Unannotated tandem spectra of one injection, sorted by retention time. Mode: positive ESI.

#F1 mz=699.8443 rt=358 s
MAIN PEAKS (> 20 %):
405.718; 406.221; 406.720
OTHER PEAKS (≤ 20 %):
154.085; 207.022; 253.093; 289.142; 369.690; 397.741; 407.714; 409.709; 414.727; 415.223; 426.247; 426.743; 453.259; 567.329; 569.825; 631.811; 651.180; 671.817; 699.854

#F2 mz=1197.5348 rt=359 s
MAIN PEAKS (> 20 %):
609.274; 610.279; 611.273; 612.274; 794.466
OTHER PEAKS (≤ 20 %):
134.059; 193.093; 316.995; 425.342; 426.316; 579.248; 609.365; 613.291; 614.345; 749.269; 792.467; 795.463; 796.180; 796.479; 804.452; 845.043; 1188.930

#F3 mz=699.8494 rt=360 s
MAIN PEAKS (> 20 %):
405.719; 406.223; 414.710
OTHER PEAKS (≤ 20 %):
173.114; 192.223; 205.022; 257.162; 283.162; 289.153; 329.165; 341.212; 346.160; 383.455; 398.242; 405.836; 406.720; 415.719; 450.877; 456.048; 522.273; 618.243; 635.374

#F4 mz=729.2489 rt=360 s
MAIN PEAKS (> 20 %):
437.257; 727.270; 727.463
OTHER PEAKS (≤ 20 %):
215.085; 338.207; 369.178; 435.251; 440.156; 455.264; 468.255; 479.249; 493.170; 635.249; 641.353; 643.901; 665.265; 666.271; 667.267; 674.229; 683.270; 685.278; 727.570

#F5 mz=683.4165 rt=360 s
MAIN PEAKS (> 20 %):
123.066; 209.122; 219.140; 221.062; 238.138; 277.159; 322.179; 342.139; 347.175; 352.117; 412.846; 430.192; 453.734; 548.693; 550.695; 550.774; 587.270; 598.874; 602.402; 612.277; 629.597; 639.600

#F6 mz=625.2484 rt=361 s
MAIN PEAKS (> 20 %):
543.333; 544.337; 545.341; 547.358; 548.358; 623.255
OTHER PEAKS (≤ 20 %):
127.122; 158.971; 221.151; 247.106; 315.208; 356.192; 364.683; 397.094; 404.213; 406.219; 414.717; 433.965; 442.699; 470.972; 539.700; 563.349

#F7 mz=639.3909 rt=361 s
MAIN PEAKS (> 20 %):
143.120; 146.153; 147.119; 164.027; 170.129; 249.148; 286.093; 290.137; 339.024; 356.196; 405.715; 406.224; 406.719; 407.722; 415.224; 431.998; 474.152; 535.196; 559.310; 561.334; 605.026; 636.428

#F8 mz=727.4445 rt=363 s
MAIN PEAKS (> 20 %):
191.139; 230.113; 280.215; 316.177; 354.211; 359.203; 375.248; 397.729; 437.249; 456.268; 462.702; 468.237; 480.299; 494.483; 503.789; 511.385; 561.074; 575.221; 598.985; 618.207; 638.819; 723.398

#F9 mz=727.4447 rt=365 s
MAIN PEAKS (> 20 %):
147.126; 161.100; 183.062; 200.108; 228.100; 341.115; 350.166; 375.209; 405.708; 421.108; 438.261; 456.251; 496.249; 534.247; 635.216; 665.285; 667.271; 676.306; 687.303; 720.953; 724.391; 725.393

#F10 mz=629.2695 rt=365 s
MAIN PEAKS (> 20 %):
547.358; 627.283
OTHER PEAKS (≤ 20 %):
133.106; 175.033; 193.126; 207.025; 236.234; 246.068; 250.247; 316.084; 325.685; 348.072; 396.209; 405.721; 406.216; 415.304; 540.434; 545.338; 546.352; 548.366; 549.369; 626.260

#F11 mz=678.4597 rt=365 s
MAIN PEAKS (> 20 %):
147.083; 239.090; 247.134; 260.125; 269.152; 274.171; 277.102; 297.169; 314.169; 318.914; 388.239; 405.722; 472.345; 561.205; 609.264; 610.267; 612.277; 625.507; 649.177; 662.470; 672.915; 678.469

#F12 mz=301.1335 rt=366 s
MAIN PEAKS (> 20 %):
94.939; 125.021; 161.070; 164.042; 178.107; 185.934; 197.969; 217.123; 230.137; 233.127; 236.861; 240.114; 240.138; 242.159; 249.174; 257.155; 258.175; 259.174; 273.164; 281.161; 283.205; 294.042

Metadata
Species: Cyanobacteria
MS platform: maXis
Preparation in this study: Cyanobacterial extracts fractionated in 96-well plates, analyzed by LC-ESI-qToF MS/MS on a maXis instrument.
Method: LC-ESI-qToF MS/MS, maXis
Project: Cyanobacteria
